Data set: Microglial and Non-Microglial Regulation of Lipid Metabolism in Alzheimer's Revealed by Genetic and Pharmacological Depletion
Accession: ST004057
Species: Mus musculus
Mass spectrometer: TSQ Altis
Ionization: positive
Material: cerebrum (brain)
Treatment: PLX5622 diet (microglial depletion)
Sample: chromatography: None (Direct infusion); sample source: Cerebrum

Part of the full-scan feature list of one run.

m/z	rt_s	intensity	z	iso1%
998.8	37	2.4e5	-	-
923.9	37	2.3e5	-	-
638.5	37	1.6e5	-	-
951.0	38	3.0e5	-	-
979.8	38	3.0e5	1	71
970.2	38	2.8e5	-	-
875.0	38	2.7e5	-	-
991.4	38	2.4e5	-	-
872.6	38	4.7e5	-	-
720.6	38	3.8e5	-	-
974.4	38	2.8e5	-	-
859.5	38	2.7e5	-	-
657.2	38	2.5e5	-	-
894.0	38	2.5e5	-	-
938.1	38	2.5e5	-	-
984.4	38	2.2e5	-	-
656.1	38	2.0e5	-	-
636.1	38	1.6e5	-	-
642.9	38	1.5e5	-	-
750.4	39	8.1e5	-	-
946.4	39	3.3e5	-	-
947.9	39	3.0e5	-	-
907.2	39	2.9e5	-	-
917.4	39	2.3e5	-	-
637.5	39	1.8e5	-	-
913.7	40	4.9e5	-	-
961.9	40	3.0e5	-	-
877.0	40	2.8e5	-	-
992.4	40	2.4e5	-	-
928.5	41	3.7e5	-	-
944.1	41	2.3e5	-	-
746.3	42	6.6e5	-	-
967.6	42	2.7e5	-	-
895.8	42	2.5e5	-	-
926.2	42	2.2e5	-	-
894.8	42	2.2e5	-	-
603.1	42	1.8e5	-	-
713.8	42	1.7e5	-	-
614.2	42	1.1e5	-	-
972.8	42	3.1e5	-	-
880.6	42	2.8e5	-	-
875.6	42	2.6e5	-	-
960.1	42	2.2e5	-	-
604.1	42	2.0e5	-	-
752.3	43	9.0e5	-	-
749.8	43	4.8e5	-	-
897.2	43	3.5e5	-	-
982.5	43	2.9e5	-	-
716.2	43	2.8e5	-	-
718.3	43	2.7e5	-	-
934.5	43	2.7e5	1	90
859.1	43	2.5e5	-	-
936.4	43	2.5e5	-	-
911.0	43	2.0e5	-	-
949.3	43	2.0e5	-	-
620.1	43	1.4e5	-	-
644.6	43	1.4e5	-	-
865.6	44	4.5e5	-	-
896.5	44	3.4e5	-	-
916.2	44	2.9e5	-	-
904.3	44	2.8e5	-	-
930.9	44	2.7e5	-	-
951.3	44	2.5e5	-	-
988.3	44	2.3e5	-	-
927.2	44	2.2e5	-	-
906.2	44	2.1e5	-	-
602.6	44	1.8e5	-	-
625.6	44	1.7e5	-	-
650.7	44	1.6e5	-	-
861.4	45	4.3e5	-	-
857.6	45	3.1e5	-	-
974.8	45	2.9e5	-	-
967.7	45	2.8e5	-	-
868.3	45	2.5e5	-	-
912.9	45	2.4e5	-	-
925.3	45	2.4e5	-	-
964.7	45	2.3e5	-	-
958.2	45	2.3e5	1	61
636.7	45	1.8e5	-	-
664.3	45	1.7e5	-	-
953.7	46	3.7e5	1	73
729.5	46	3.3e5	-	-
712.2	46	3.0e5	-	-
864.0	46	2.5e5	-	-
885.2	46	2.3e5	-	-
667.2	46	2.3e5	-	-
926.4	46	2.3e5	-	-
998.1	46	2.1e5	-	-
924.2	46	2.1e5	-	-
604.0	46	1.6e5	-	-
688.2	47	2.2e5	-	-
620.9	47	1.6e5	-	-
883.0	47	2.4e5	-	-
668.3	47	2.2e5	-	-
943.7	48	2.3e5	-	-
615.0	48	1.8e5	-	-
865.0	49	4.4e5	-	-
957.8	49	2.4e5	-	-
956.7	49	2.3e5	-	-
616.7	49	2.1e5	-	-
660.9	49	1.7e5	-	-
982.2	50	3.1e5	-	-
903.6	50	3.0e5	-	-
966.2	50	2.6e5	-	-
999.4	50	2.3e5	-	-
873.9	50	2.1e5	-	-
614.5	50	1.6e5	-	-
629.3	51	3.0e5	-	-
721.5	51	3.0e5	-	-
847.1	51	2.9e5	-	-
860.1	51	2.9e5	-	-
904.6	51	2.9e5	-	-
619.4	51	2.4e5	-	-
994.0	51	2.4e5	-	-
646.3	51	1.5e5	-	-
653.3	51	4.4e5	-	-
882.5	51	3.5e5	-	-
957.3	51	2.6e5	-	-
934.3	51	2.4e5	-	-
962.5	51	2.2e5	-	-
921.6	51	2.0e5	-	-
888.8	52	3.4e5	-	-
976.4	52	2.8e5	1	97
860.9	52	2.6e5	-	-
953.0	52	2.5e5	-	-
981.3	52	2.3e5	-	-
946.1	52	2.1e5	-	-
639.2	52	1.8e5	-	-
632.9	52	1.6e5	-	-
613.2	52	1.6e5	-	-
749.0	53	6.7e5	-	-
744.9	53	4.0e5	-	-
977.8	53	2.6e5	1	88
987.2	53	2.6e5	-	-
624.7	53	2.1e5	-	-
930.1	53	1.9e5	-	-
656.0	53	1.8e5	-	-
671.8	53	1.6e5	-	-
913.9	54	5.1e5	-	-
691.4	54	3.5e5	-	-
827.9	54	3.5e5	-	-
895.7	54	2.7e5	-	-
948.8	54	2.6e5	-	-
947.5	54	2.3e5	-	-
958.8	54	2.3e5	-	-
621.3	55	3.7e5	-	-
909.7	55	3.6e5	-	-
896.9	55	3.4e5	-	-
902.2	55	2.9e5	-	-
905.7	55	2.7e5	-	-
945.7	55	2.7e5	-	-
936.8	55	2.6e5	-	-
647.2	55	2.4e5	-	-
942.5	55	2.4e5	-	-
917.8	55	2.2e5	-	-
922.1	55	2.0e5	-	-
940.1	55	1.8e5	-	-
635.7	55	1.3e5	-	-
643.5	55	2.8e5	-	-
645.3	55	2.5e5	-	-
853.9	55	2.3e5	-	-
719.8	55	2.2e5	-	-
885.2	55	1.6e5	-	-
951.8	56	2.8e5	-	-
986.6	56	2.8e5	-	-
852.2	56	2.6e5	-	-
988.9	56	2.4e5	-	-
980.6	56	2.2e5	-	-
875.3	56	2.1e5	-	-
602.3	56	1.8e5	-	-
627.8	56	1.7e5	-	-
691.8	56	1.3e5	-	-
607.9	56	1.1e5	-	-
915.3	57	3.4e5	-	-
905.3	57	2.9e5	-	-
939.6	57	2.6e5	-	-
878.3	57	2.6e5	-	-
986.3	57	2.4e5	-	-
889.8	57	2.3e5	-	-
979.3	57	2.1e5	-	-
861.7	58	3.1e5	-	-
871.3	58	2.6e5	-	-
964.1	58	2.4e5	-	-
918.4	58	2.4e5	-	-
921.3	58	2.2e5	-	-
684.5	58	2.0e5	-	-
606.7	58	1.6e5	-	-
713.9	58	1.2e5	-	-
824.9	59	3.3e5	-	-
721.7	59	3.2e5	-	-
969.9	59	3.1e5	-	-
717.8	59	2.8e5	-	-
912.2	59	2.8e5	-	-
990.5	59	2.6e5	-	-
926.2	59	2.6e5	-	-
604.3	59	1.5e5	-	-
644.2	59	1.2e5	-	-
860.5	59	3.1e5	-	-
690.6	59	3.0e5	-	-
623.7	59	3.0e5	1	56
